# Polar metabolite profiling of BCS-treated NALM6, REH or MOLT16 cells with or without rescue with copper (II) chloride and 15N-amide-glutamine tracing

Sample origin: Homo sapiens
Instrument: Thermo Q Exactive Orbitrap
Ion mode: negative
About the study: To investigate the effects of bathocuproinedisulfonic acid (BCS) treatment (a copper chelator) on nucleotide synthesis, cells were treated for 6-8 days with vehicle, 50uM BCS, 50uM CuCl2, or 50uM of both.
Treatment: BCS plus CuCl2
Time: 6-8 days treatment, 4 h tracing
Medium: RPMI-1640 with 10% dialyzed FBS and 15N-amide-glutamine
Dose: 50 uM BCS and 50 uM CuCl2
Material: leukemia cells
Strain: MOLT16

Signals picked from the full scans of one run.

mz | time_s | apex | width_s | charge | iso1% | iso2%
85.030 | 158 | 1.5e5 | 16 | - | - | -
192.068 | 159 | 2.6e5 | 21 | - | - | -
210.024 | 159 | 2.3e5 | 19 | - | - | -
179.991 | 159 | 2.3e5 | 34 | - | - | -
819.561 | 159 | 1.8e5 | 13 | - | - | -
205.063 | 159 | 1.6e5 | 32 | - | - | -
724.526 | 159 | 1.5e5 | 13 | - | - | -
519.070 | 161 | 1.9e6 | 27 | 1 | 32 | 9
181.993 | 161 | 9.2e5 | 16 | - | - | -
261.937 | 161 | 9.0e5 | 18 | - | - | -
536.097 | 161 | 5.0e5 | 22 | 1 | 33 | -
180.998 | 161 | 1.9e5 | 6 | - | - | -
151.995 | 161 | 1.5e5 | 7 | - | - | -
292.041 | 162 | 1.5e5 | 18 | - | - | -
128.010 | 162 | 3.3e5 | 15 | - | - | -
541.052 | 162 | 2.5e5 | 13 | - | - | -
135.067 | 162 | 1.9e5 | 22 | - | - | -
136.042 | 162 | 1.8e5 | 20 | - | - | -
213.079 | 162 | 1.7e5 | 38 | - | - | -
774.546 | 162 | 1.7e5 | 10 | - | - | -
126.013 | 164 | 1.0e6 | 15 | - | - | -
219.078 | 164 | 7.4e5 | 23 | - | - | -
310.003 | 164 | 5.5e5 | 15 | - | - | -
204.052 | 164 | 2.3e5 | 18 | - | - | -
247.073 | 165 | 1.4e6 | 25 | 1 | 12 | -
338.100 | 165 | 1.9e5 | 24 | - | - | -
249.089 | 165 | 1.7e5 | 4 | - | - | -
135.045 | 165 | 1.7e5 | 18 | - | - | -
258.527 | 165 | 1.6e5 | 7 | - | - | -
224.979 | 167 | 3.4e5 | 54 | - | - | -
277.084 | 167 | 3.4e5 | 27 | 1 | 23 | -
868.573 | 167 | 2.0e5 | 19 | - | - | -
154.016 | 167 | 1.7e5 | 19 | - | - | -
123.011 | 167 | 1.5e5 | 13 | - | - | -
303.498 | 168 | 7.5e5 | 16 | 2 | 39 | -
448.966 | 168 | 3.7e5 | 47 | - | - | -
177.032 | 168 | 3.3e5 | 45 | - | - | -
577.123 | 168 | 3.2e5 | 24 | - | - | -
179.002 | 168 | 2.7e5 | 18 | - | - | -
776.561 | 168 | 1.8e5 | 35 | - | - | -
423.061 | 168 | 1.7e5 | 19 | - | - | -
304.496 | 169 | 3.6e5 | 19 | - | - | -
135.053 | 170 | 8.4e5 | 12 | - | - | -
144.032 | 170 | 7.2e5 | 23 | - | - | -
135.017 | 170 | 5.7e5 | 19 | - | - | -
170.010 | 170 | 4.0e5 | 16 | - | - | -
84.009 | 170 | 3.3e5 | 32 | - | - | -
122.004 | 170 | 2.7e5 | 75 | - | - | -
149.002 | 170 | 2.5e5 | 15 | - | - | -
93.035 | 170 | 1.7e5 | 41 | - | - | -
105.937 | 170 | 1.7e5 | 25 | - | - | -
125.902 | 170 | 1.7e5 | 16 | - | - | -
150.003 | 171 | 1.9e6 | 93 | 1 | 9 | -
130.933 | 171 | 1.0e6 | 25 | - | - | -
299.996 | 171 | 2.8e5 | 23 | 2 | 42 | -
197.013 | 171 | 1.9e5 | 9 | - | - | -
115.042 | 171 | 1.8e5 | 34 | - | - | -
136.042 | 171 | 1.7e5 | 9 | - | - | -
298.998 | 173 | 5.8e5 | 19 | 2 | 31 | -
132.931 | 173 | 4.2e5 | 29 | - | - | -
105.020 | 173 | 1.9e5 | 43 | - | - | -
210.042 | 173 | 1.6e5 | 26 | - | - | -
304.998 | 173 | 1.5e5 | 15 | - | - | -
123.904 | 174 | 4.3e5 | 37 | - | - | -
522.084 | 174 | 3.9e5 | 28 | - | - | -
101.061 | 174 | 3.2e5 | 29 | - | - | -
578.093 | 174 | 2.1e5 | 15 | - | - | -
552.094 | 175 | 8.2e5 | 38 | 1 | 30 | -
147.022 | 176 | 2.0e6 | 86 | 1 | 10 | -
100.041 | 176 | 8.5e5 | 13 | - | - | -
135.053 | 176 | 8.4e5 | 7 | - | - | -
181.063 | 176 | 3.4e5 | 31 | - | - | -
763.034 | 176 | 2.2e5 | 13 | - | - | -
163.078 | 176 | 1.9e5 | 34 | - | - | -
100.986 | 176 | 1.8e5 | 18 | - | - | -
133.996 | 176 | 1.6e5 | 40 | - | - | -
161.991 | 177 | 1.2e6 | 92 | - | - | -
265.029 | 177 | 4.2e5 | 22 | - | - | -
114.938 | 177 | 3.1e5 | 16 | - | - | -
734.008 | 177 | 2.7e5 | 16 | - | - | -
179.057 | 177 | 2.2e5 | 40 | - | - | -
179.992 | 177 | 2.2e5 | 37 | - | - | -
483.024 | 177 | 1.7e5 | 42 | 1 | 17 | -
564.023 | 177 | 1.7e5 | 18 | - | - | -
534.997 | 177 | 1.5e5 | 16 | - | - | -
366.971 | 178 | 1.3e6 | 19 | - | - | -
577.090 | 178 | 7.4e5 | 19 | - | - | -
353.050 | 178 | 4.5e5 | 14 | 1 | 20 | -
309.019 | 178 | 2.5e5 | 21 | 1 | 10 | -
129.057 | 178 | 2.3e5 | 48 | - | - | -
116.037 | 178 | 2.1e5 | 25 | - | - | -
341.026 | 178 | 2.1e5 | 15 | - | - | -
287.041 | 178 | 1.8e5 | 12 | - | - | -
135.053 | 180 | 8.7e5 | 7 | - | - | -
548.063 | 180 | 5.7e5 | 14 | 1 | 31 | -
407.002 | 180 | 4.9e5 | 26 | - | - | -
190.056 | 180 | 3.3e5 | 22 | - | - | -
295.040 | 180 | 3.0e5 | 21 | - | - | -
442.933 | 180 | 2.9e5 | 33 | - | - | -
197.978 | 180 | 2.3e5 | 12 | - | - | -
